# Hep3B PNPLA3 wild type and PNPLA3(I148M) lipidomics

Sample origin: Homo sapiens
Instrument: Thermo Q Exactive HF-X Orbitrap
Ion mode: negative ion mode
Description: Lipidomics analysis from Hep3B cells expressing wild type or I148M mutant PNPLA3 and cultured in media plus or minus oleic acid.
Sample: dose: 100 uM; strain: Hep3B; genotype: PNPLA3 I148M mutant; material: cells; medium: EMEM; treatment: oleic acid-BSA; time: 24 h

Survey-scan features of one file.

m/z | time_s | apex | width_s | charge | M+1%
619.466 | 606 | 6.7e4 | 18 | - | -
812.523 | 607 | 8.2e4 | 7 | - | -
1063.691 | 607 | 6.9e4 | 9 | - | -
781.483 | 607 | 6.7e4 | 10 | - | -
807.502 | 608 | 1.9e5 | 9 | - | -
960.520 | 608 | 1.4e5 | 11 | 1 | 53
1109.694 | 608 | 1.0e5 | 11 | - | -
954.503 | 608 | 9.4e4 | 12 | 1 | 49
1605.090 | 608 | 8.4e4 | 4 | - | -
1058.640 | 608 | 7.6e4 | 8 | 1 | 86
1028.508 | 608 | 6.7e4 | 10 | - | -
817.689 | 608 | 4.6e4 | 9 | - | -
824.987 | 608 | 4.4e4 | 6 | - | -
916.457 | 608 | 4.1e4 | 7 | - | -
878.577 | 609 | 8.2e4 | 18 | 1 | 60
876.572 | 609 | 7.8e4 | 9 | - | -
206.141 | 609 | 4.9e4 | 9 | - | -
527.467 | 609 | 4.6e4 | 9 | - | -
1848.210 | 609 | 7.5e4 | 5 | 1 | 93
206.136 | 609 | 5.1e4 | 9 | - | -
824.121 | 609 | 4.8e4 | 6 | - | -
1204.642 | 610 | 8.8e4 | 11 | 1 | 71
295.228 | 610 | 5.1e4 | 14 | - | -
894.540 | 611 | 1.1e5 | 14 | - | -
409.311 | 611 | 5.0e4 | 22 | - | -
721.497 | 612 | 3.4e5 | 27 | - | -
741.527 | 612 | 5.0e4 | 16 | - | -
315.254 | 612 | 4.9e4 | 19 | - | -
788.517 | 612 | 4.8e4 | 6 | - | -
884.493 | 612 | 4.3e4 | 9 | - | -
918.548 | 613 | 3.7e5 | 12 | - | -
895.533 | 613 | 2.0e5 | 5 | 1 | 53
986.534 | 613 | 9.4e4 | 10 | - | -
980.517 | 613 | 5.6e4 | 8 | - | -
871.534 | 614 | 2.9e5 | 7 | 1 | 42
221.154 | 614 | 8.3e4 | 21 | - | -
742.353 | 614 | 5.3e4 | 5 | - | -
872.466 | 615 | 1.6e5 | 6 | 1 | 64
1516.036 | 615 | 8.0e4 | 5 | - | -
329.233 | 615 | 4.7e4 | 13 | - | -
681.615 | 615 | 4.6e4 | 4 | - | -
214.134 | 616 | 1.6e5 | 109 | - | -
791.544 | 616 | 1.1e5 | 10 | - | -
730.699 | 616 | 5.0e4 | 6 | - | -
987.539 | 616 | 4.8e4 | 6 | - | -
919.551 | 617 | 2.0e5 | 14 | 1 | 34
1542.053 | 617 | 1.1e5 | 6 | 1 | 94
551.479 | 617 | 8.2e4 | 18 | - | -
715.612 | 617 | 8.1e4 | 51 | - | -
854.572 | 617 | 8.0e4 | 10 | - | -
866.449 | 618 | 1.0e5 | 7 | - | -
740.522 | 618 | 9.2e4 | 5 | - | -
1568.067 | 618 | 7.2e4 | 8 | - | -
839.617 | 618 | 5.3e4 | 11 | - | -
280.983 | 619 | 6.7e4 | 25 | - | -
644.466 | 619 | 5.9e4 | 6 | - | -
815.507 | 620 | 2.3e5 | 8 | - | -
708.518 | 620 | 1.2e5 | 16 | - | -
702.507 | 620 | 1.1e5 | 15 | - | -
329.032 | 620 | 9.9e4 | 16 | - | -
207.088 | 620 | 7.0e4 | 27 | - | -
762.900 | 621 | 1.5e5 | 8 | - | -
876.497 | 621 | 1.1e5 | 10 | - | -
481.462 | 621 | 1.0e5 | 19 | - | -
483.441 | 621 | 9.6e4 | 12 | - | -
684.503 | 621 | 7.6e4 | 5 | - | -
313.238 | 621 | 6.3e4 | 46 | - | -
898.482 | 622 | 3.3e5 | 9 | 1 | 42
892.465 | 622 | 2.9e5 | 8 | 1 | 45
1526.022 | 622 | 2.9e5 | 6 | 1 | 94
966.470 | 622 | 1.3e5 | 7 | - | -
1511.028 | 622 | 1.3e5 | 4 | - | -
960.453 | 622 | 1.3e5 | 8 | - | -
411.384 | 622 | 1.1e5 | 50 | - | -
721.585 | 623 | 2.7e5 | 13 | - | -
756.408 | 623 | 1.6e5 | 6 | - | -
768.683 | 623 | 1.5e5 | 6 | - | -
816.509 | 623 | 9.6e4 | 10 | - | -
757.400 | 623 | 7.8e4 | 5 | - | -
265.148 | 623 | 4.9e4 | 9 | - | -
482.335 | 624 | 1.1e5 | 9 | - | -
302.832 | 624 | 9.3e4 | 23 | - | -
1094.684 | 625 | 3.8e5 | 10 | 1 | 67
1537.047 | 625 | 3.3e5 | 8 | 1 | 77
214.392 | 625 | 2.2e5 | 5 | - | -
544.450 | 625 | 1.8e5 | 7 | - | -
1559.028 | 625 | 1.0e5 | 4 | - | -
297.162 | 625 | 9.6e4 | 17 | - | -
815.652 | 625 | 2.7e5 | 13 | 1 | 57
508.473 | 625 | 2.7e5 | 6 | 1 | 40
727.645 | 625 | 2.6e5 | 18 | - | -
571.469 | 625 | 2.3e5 | 8 | - | -
823.624 | 625 | 1.9e5 | 10 | - | -
951.522 | 625 | 1.6e5 | 5 | 1 | 75
736.585 | 625 | 1.4e5 | 11 | - | -
846.533 | 625 | 1.3e5 | 5 | - | -
798.649 | 625 | 1.1e5 | 13 | - | -
495.479 | 625 | 8.7e4 | 14 | - | -
239.092 | 625 | 6.2e4 | 3 | - | -
795.588 | 626 | 2.2e5 | 13 | 1 | 57
674.477 | 626 | 1.2e5 | 18 | - | -
749.608 | 626 | 8.0e4 | 12 | - | -
829.593 | 626 | 8.0e4 | 6 | - | -
760.559 | 627 | 2.6e5 | 9 | - | -
953.535 | 627 | 1.6e5 | 4 | - | -
474.286 | 627 | 1.1e5 | 6 | - | -
1458.147 | 628 | 3.4e5 | 11 | 1 | 103
859.586 | 628 | 3.0e5 | 16 | - | -
860.608 | 628 | 2.7e5 | 6 | - | -
735.581 | 628 | 2.2e5 | 22 | - | -
1660.085 | 628 | 1.5e5 | 7 | - | -
222.878 | 628 | 1.4e5 | 14 | - | -
909.550 | 629 | 3.8e5 | 9 | 1 | 55
212.910 | 629 | 1.8e5 | 6 | - | -
778.549 | 629 | 9.9e4 | 7 | - | -
226.978 | 630 | 3.4e5 | 7 | - | -
727.600 | 630 | 2.8e5 | 15 | 1 | 51
702.587 | 630 | 1.6e5 | 24 | - | -
977.495 | 630 | 1.3e5 | 7 | - | -
1570.053 | 631 | 1.9e5 | 8 | 1 | 100
699.617 | 631 | 1.8e5 | 13 | - | -
857.494 | 631 | 1.7e5 | 5 | 1 | 54
971.478 | 631 | 1.5e5 | 6 | - | -
397.368 | 631 | 1.3e5 | 62 | - | -
219.878 | 631 | 1.1e5 | 4 | - | -
743.634 | 631 | 8.2e4 | 8 | - | -
299.919 | 632 | 4.1e5 | 7 | - | -
271.016 | 632 | 1.4e5 | 11 | - | -
773.914 | 633 | 3.6e5 | 7 | 1 | 51
743.594 | 633 | 1.8e5 | 21 | 1 | 74
1474.141 | 633 | 1.4e5 | 9 | 1 | 102
878.577 | 633 | 1.3e5 | 7 | - | -
467.447 | 633 | 1.2e5 | 37 | - | -
241.996 | 633 | 1.0e5 | 8 | - | -
214.394 | 633 | 4.2e5 | 15 | - | -
767.303 | 633 | 4.0e5 | 7 | - | -
701.584 | 633 | 3.0e5 | 25 | - | -
1545.088 | 633 | 1.9e5 | 8 | - | -
839.615 | 633 | 1.1e5 | 10 | - | -
897.550 | 634 | 4.1e5 | 8 | 1 | 51
742.634 | 634 | 2.1e5 | 11 | - | -
794.556 | 634 | 1.8e5 | 11 | - | -
878.526 | 635 | 2.1e5 | 11 | - | -
741.609 | 635 | 1.4e5 | 11 | - | -
688.495 | 635 | 1.4e5 | 7 | - | -
748.931 | 636 | 1.7e5 | 8 | - | -
820.570 | 636 | 1.4e5 | 13 | - | -
302.829 | 636 | 1.3e5 | 21 | - | -
1586.105 | 636 | 1.1e5 | 7 | 1 | 126
741.646 | 637 | 3.3e5 | 10 | - | -
861.544 | 637 | 2.1e5 | 12 | 1 | 60
1518.120 | 638 | 4.1e5 | 9 | 1 | 73
748.489 | 638 | 2.7e5 | 7 | - | -
700.492 | 638 | 2.1e5 | 19 | - | -
535.492 | 638 | 1.9e5 | 8 | - | -
733.541 | 638 | 8.0e4 | 4 | - | -
772.516 | 639 | 2.4e5 | 17 | - | -
737.537 | 639 | 2.3e5 | 16 | 1 | 56
831.528 | 639 | 2.1e5 | 4 | - | -
764.555 | 639 | 1.4e5 | 9 | - | -
214.134 | 639 | 1.2e5 | 11 | - | -
835.533 | 640 | 1.2e5 | 9 | - | -
732.481 | 640 | 9.6e4 | 5 | - | -
294.179 | 640 | 9.1e4 | 7 | - | -
728.603 | 640 | 7.6e4 | 11 | - | -
570.466 | 641 | 1.4e5 | 7 | - | -
821.574 | 641 | 8.6e4 | 8 | - | -
236.105 | 641 | 6.1e4 | 7 | - | -
481.332 | 642 | 2.2e5 | 19 | - | -
1025.254 | 642 | 8.5e4 | 6 | 1 | 65
918.548 | 643 | 3.9e5 | 8 | 1 | 55
1553.125 | 643 | 2.2e5 | 8 | 1 | 89
210.884 | 643 | 9.1e4 | 7 | - | -
986.535 | 643 | 7.7e4 | 4 | - | -
473.282 | 644 | 3.2e5 | 14 | 1 | 32
843.593 | 644 | 1.5e5 | 10 | - | -
597.485 | 644 | 1.5e5 | 5 | - | -
666.532 | 644 | 1.1e5 | 5 | - | -
241.996 | 644 | 6.6e4 | 4 | - | -
832.650 | 644 | 6.2e4 | 4 | - | -
977.766 | 645 | 1.6e5 | 5 | - | -
982.564 | 645 | 7.7e4 | 5 | - | -
815.651 | 646 | 3.0e5 | 12 | 1 | 60
743.595 | 646 | 1.3e5 | 12 | - | -
823.548 | 646 | 1.2e5 | 10 | - | -
873.552 | 646 | 1.0e5 | 8 | - | -
560.228 | 647 | 4.1e5 | 7 | - | -
433.329 | 647 | 3.1e5 | 4 | - | -
849.565 | 647 | 2.6e5 | 6 | - | -
795.518 | 647 | 2.3e5 | 5 | - | -
914.576 | 647 | 2.1e5 | 7 | 1 | 72
439.415 | 647 | 1.7e5 | 13 | - | -
686.477 | 647 | 1.5e5 | 7 | - | -
265.148 | 647 | 1.4e5 | 6 | - | -
701.496 | 647 | 1.3e5 | 7 | - | -
472.348 | 647 | 1.3e5 | 4 | - | -
868.572 | 647 | 1.2e5 | 4 | - | -
249.978 | 647 | 1.1e5 | 8 | - | -
699.616 | 647 | 1.1e5 | 8 | - | -
411.384 | 647 | 1.1e5 | 14 | - | -
545.346 | 647 | 9.7e4 | 6 | - | -
1070.684 | 647 | 7.8e4 | 4 | - | -
285.908 | 647 | 7.8e4 | 5 | - | -
269.131 | 647 | 6.6e4 | 8 | - | -
505.350 | 648 | 4.2e5 | 9 | - | -
473.344 | 648 | 4.1e5 | 6 | 1 | 31
562.229 | 648 | 3.7e5 | 6 | - | -
531.350 | 648 | 3.4e5 | 6 | 1 | 40
559.227 | 648 | 2.3e5 | 6 | - | -
485.272 | 648 | 1.9e5 | 5 | - | -
242.943 | 648 | 1.7e5 | 12 | - | -
479.351 | 648 | 1.7e5 | 8 | 1 | 46
425.400 | 648 | 1.4e5 | 24 | - | -
501.268 | 648 | 1.3e5 | 5 | - | -
226.966 | 648 | 1.2e5 | 5 | - | -
519.347 | 648 | 9.8e4 | 4 | - | -
730.581 | 648 | 8.2e4 | 7 | - | -
215.092 | 648 | 6.0e4 | 9 | - | -
511.326 | 649 | 3.6e5 | 5 | - | -
747.522 | 649 | 3.4e5 | 6 | 1 | 61
781.632 | 649 | 2.8e5 | 9 | - | -
722.617 | 649 | 2.5e5 | 13 | 1 | 59
1453.094 | 649 | 2.4e5 | 9 | 1 | 107
455.411 | 649 | 2.1e5 | 11 | - | -
339.200 | 649 | 1.8e5 | 9 | - | -
553.337 | 649 | 1.7e5 | 6 | - | -
850.631 | 649 | 1.4e5 | 12 | - | -
504.355 | 649 | 1.4e5 | 7 | - | -
1488.169 | 649 | 1.4e5 | 5 | 1 | 90
1556.091 | 649 | 1.4e5 | 6 | 1 | 92
850.618 | 649 | 1.2e5 | 11 | - | -
297.162 | 649 | 1.1e5 | 14 | - | -
230.955 | 649 | 1.0e5 | 6 | - | -
715.613 | 649 | 8.1e4 | 11 | - | -
267.010 | 649 | 7.3e4 | 6 | - | -
475.360 | 649 | 4.0e5 | 6 | - | -
557.228 | 649 | 3.2e5 | 7 | - | -
325.184 | 649 | 2.4e5 | 9 | - | -
745.505 | 649 | 2.1e5 | 9 | - | -
206.972 | 649 | 1.4e5 | 12 | - | -
467.447 | 649 | 1.4e5 | 13 | - | -
517.263 | 649 | 1.4e5 | 3 | - | -
481.462 | 649 | 1.0e5 | 12 | - | -
383.353 | 649 | 7.1e4 | 5 | - | -
1456.056 | 650 | 2.9e5 | 8 | 1 | 99
659.465 | 650 | 2.0e5 | 9 | - | -
506.354 | 650 | 1.7e5 | 8 | - | -
297.153 | 650 | 1.7e5 | 8 | - | -
785.648 | 650 | 1.5e5 | 9 | - | -
579.313 | 650 | 1.3e5 | 5 | - | -
736.494 | 650 | 1.1e5 | 6 | - | -
329.233 | 650 | 1.1e5 | 8 | - | -
750.143 | 650 | 8.8e4 | 9 | - | -
511.473 | 650 | 8.1e4 | 8 | - | -
469.426 | 650 | 7.0e4 | 8 | - | -
734.535 | 651 | 4.0e5 | 4 | - | -
719.586 | 651 | 3.9e5 | 11 | 1 | 45
1462.072 | 651 | 3.7e5 | 4 | 1 | 85
830.599 | 651 | 3.2e5 | 4 | 1 | 48
735.582 | 651 | 2.7e5 | 5 | 1 | 41
822.531 | 651 | 2.6e5 | 9 | - | -
762.888 | 651 | 2.5e5 | 5 | - | -
1447.124 | 651 | 2.4e5 | 4 | 1 | 81
768.681 | 651 | 2.1e5 | 8 | - | -
1465.077 | 651 | 1.9e5 | 8 | 1 | 60
1582.104 | 651 | 1.8e5 | 8 | 1 | 92
736.535 | 651 | 1.8e5 | 4 | - | -
944.563 | 651 | 1.8e5 | 11 | - | -
864.557 | 651 | 1.6e5 | 4 | - | -
264.934 | 651 | 1.6e5 | 10 | - | -
606.510 | 651 | 1.6e5 | 8 | - | -
483.442 | 651 | 1.5e5 | 10 | - | -
242.176 | 651 | 1.4e5 | 7 | - | -
831.647 | 651 | 1.2e5 | 11 | - | -
1568.068 | 651 | 1.2e5 | 6 | - | -
756.558 | 651 | 1.0e5 | 11 | - | -
285.207 | 651 | 9.5e4 | 9 | - | -
880.486 | 651 | 8.2e4 | 7 | - | -
495.478 | 651 | 7.6e4 | 10 | - | -
859.534 | 652 | 4.0e5 | 12 | 1 | 49
756.410 | 652 | 2.0e5 | 10 | - | -
898.481 | 652 | 1.9e5 | 5 | 1 | 76
1594.082 | 652 | 1.8e5 | 5 | - | -
1526.023 | 653 | 4.2e5 | 4 | 1 | 70
750.609 | 653 | 1.8e5 | 12 | - | -
892.466 | 653 | 1.5e5 | 8 | - | -
750.450 | 654 | 1.8e5 | 8 | - | -
1562.036 | 654 | 1.1e5 | 3 | - | -
214.135 | 655 | 1.5e5 | 9 | - | -
1552.037 | 656 | 3.7e5 | 5 | 1 | 89
1484.079 | 656 | 1.5e5 | 15 | - | -
912.566 | 656 | 3.1e5 | 10 | 1 | 38
839.564 | 656 | 1.6e5 | 5 | - | -
1491.088 | 656 | 1.4e5 | 8 | - | -
1480.112 | 656 | 1.0e5 | 5 | - | -
1563.045 | 656 | 9.4e4 | 4 | - | -
249.978 | 657 | 1.7e5 | 7 | - | -
248.973 | 657 | 1.4e5 | 7 | - | -
776.928 | 658 | 2.3e5 | 4 | - | -
1506.133 | 658 | 1.5e5 | 8 | - | -
789.920 | 658 | 1.2e5 | 4 | - | -
1483.077 | 659 | 3.3e5 | 15 | - | -
713.559 | 659 | 3.2e5 | 7 | - | -
918.481 | 659 | 2.4e5 | 7 | - | -
1588.051 | 659 | 2.1e5 | 5 | - | -
924.500 | 659 | 1.8e5 | 8 | - | -
788.119 | 660 | 3.6e5 | 8 | 1 | 55
795.014 | 661 | 2.8e5 | 7 | - | -
782.112 | 661 | 2.6e5 | 8 | - | -
788.917 | 662 | 3.1e5 | 7 | - | -
1589.058 | 662 | 2.3e5 | 7 | - | -
716.489 | 662 | 1.8e5 | 11 | - | -
302.832 | 662 | 1.3e5 | 16 | - | -
793.534 | 663 | 2.4e5 | 11 | - | -
830.572 | 663 | 1.7e5 | 10 | - | -
890.523 | 663 | 1.7e5 | 8 | - | -
1570.085 | 663 | 3.2e5 | 4 | 1 | 91
895.551 | 664 | 3.4e5 | 10 | - | -
906.503 | 665 | 3.6e5 | 19 | - | -
776.389 | 665 | 2.3e5 | 8 | - | -
685.481 | 665 | 1.6e5 | 26 | - | -
214.135 | 665 | 1.3e5 | 5 | - | -
1576.078 | 666 | 3.2e5 | 7 | - | -
1608.119 | 666 | 2.2e5 | 8 | - | -
746.513 | 667 | 3.4e5 | 10 | - | -
783.903 | 667 | 1.7e5 | 10 | - | -
912.520 | 667 | 1.6e5 | 17 | - | -
761.533 | 668 | 4.1e5 | 6 | - | -
782.532 | 668 | 2.8e5 | 5 | - | -
1420.039 | 668 | 2.5e5 | 9 | - | -
771.269 | 668 | 1.9e5 | 15 | - | -
439.415 | 669 | 1.5e5 | 6 | - | -
761.577 | 669 | 1.2e5 | 4 | - | -
770.280 | 670 | 3.4e5 | 16 | - | -
214.396 | 670 | 3.9e5 | 8 | - | -
782.887 | 670 | 3.5e5 | 16 | - | -
758.535 | 670 | 2.6e5 | 4 | - | -
1587.129 | 670 | 1.9e5 | 9 | - | -
248.973 | 670 | 1.7e5 | 10 | - | -
809.227 | 671 | 2.6e5 | 15 | - | -
920.564 | 672 | 3.9e5 | 10 | - | -
731.620 | 672 | 1.9e5 | 9 | - | -
770.581 | 672 | 1.7e5 | 8 | - | -
802.492 | 673 | 3.9e5 | 8 | - | -
856.512 | 673 | 2.7e5 | 6 | - | -
935.596 | 673 | 2.7e5 | 8 | - | -
1446.052 | 673 | 2.6e5 | 10 | - | -
744.547 | 673 | 2.6e5 | 17 | - | -
1563.129 | 673 | 2.6e5 | 9 | - | -
873.550 | 673 | 2.0e5 | 11 | - | -
932.518 | 674 | 3.2e5 | 8 | - | -
200.645 | 674 | 2.0e5 | 12 | - | -
929.538 | 675 | 3.1e5 | 5 | - | -
795.976 | 676 | 2.5e5 | 13 | - | -
200.891 | 676 | 1.3e5 | 5 | - | -
1546.083 | 677 | 3.9e5 | 8 | 1 | 98
1592.087 | 677 | 3.5e5 | 8 | - | -
744.395 | 677 | 2.2e5 | 6 | - | -
1454.023 | 677 | 3.3e5 | 6 | 1 | 75
1447.056 | 677 | 3.0e5 | 12 | - | -
880.600 | 677 | 2.6e5 | 8 | - | -
732.692 | 677 | 2.3e5 | 5 | - | -
689.560 | 677 | 2.1e5 | 10 | - | -
248.960 | 677 | 1.7e5 | 11 | - | -
715.549 | 677 | 1.6e5 | 5 | - | -
1575.042 | 677 | 1.5e5 | 4 | - | -
1572.098 | 679 | 2.3e5 | 7 | - | -
1518.071 | 679 | 2.0e5 | 5 | 1 | 139
299.919 | 680 | 2.3e5 | 7 | - | -
200.640 | 680 | 1.9e5 | 20 | - | -
1525.094 | 681 | 3.2e5 | 12 | - | -
1617.096 | 682 | 3.1e5 | 9 | 1 | 128
821.534 | 682 | 2.8e5 | 6 | - | -
311.169 | 682 | 2.8e5 | 32 | - | -
221.393 | 683 | 3.7e5 | 6 | - | -
232.931 | 683 | 2.9e5 | 7 | - | -
849.550 | 683 | 2.3e5 | 17 | - | -
765.927 | 683 | 2.9e5 | 8 | - | -
221.638 | 683 | 2.8e5 | 6 | - | -
302.828 | 683 | 2.2e5 | 23 | - | -
1527.044 | 684 | 4.0e5 | 8 | - | -
877.922 | 684 | 3.9e5 | 6 | - | -
1673.069 | 684 | 3.5e5 | 5 | 1 | 95
765.913 | 684 | 3.3e5 | 7 | - | -
1669.125 | 684 | 2.7e5 | 5 | - | -
302.832 | 684 | 2.6e5 | 10 | - | -
1015.508 | 684 | 2.4e5 | 5 | - | -
325.184 | 684 | 2.3e5 | 13 | - | -
771.738 | 684 | 2.3e5 | 10 | - | -
894.482 | 685 | 3.8e5 | 10 | - | -
1552.053 | 686 | 3.7e5 | 6 | 1 | 104
1556.065 | 687 | 2.1e5 | 4 | - | -
747.892 | 688 | 1.9e5 | 4 | - | -
1473.070 | 688 | 1.8e5 | 13 | - | -
219.878 | 688 | 1.3e5 | 3 | - | -
1586.137 | 689 | 2.2e5 | 12 | 1 | 125
1299.778 | 689 | 1.6e5 | 4 | - | -
1562.125 | 689 | 1.3e5 | 5 | - | -
815.507 | 690 | 4.1e5 | 11 | - | -
1505.073 | 690 | 2.5e5 | 7 | 1 | 90
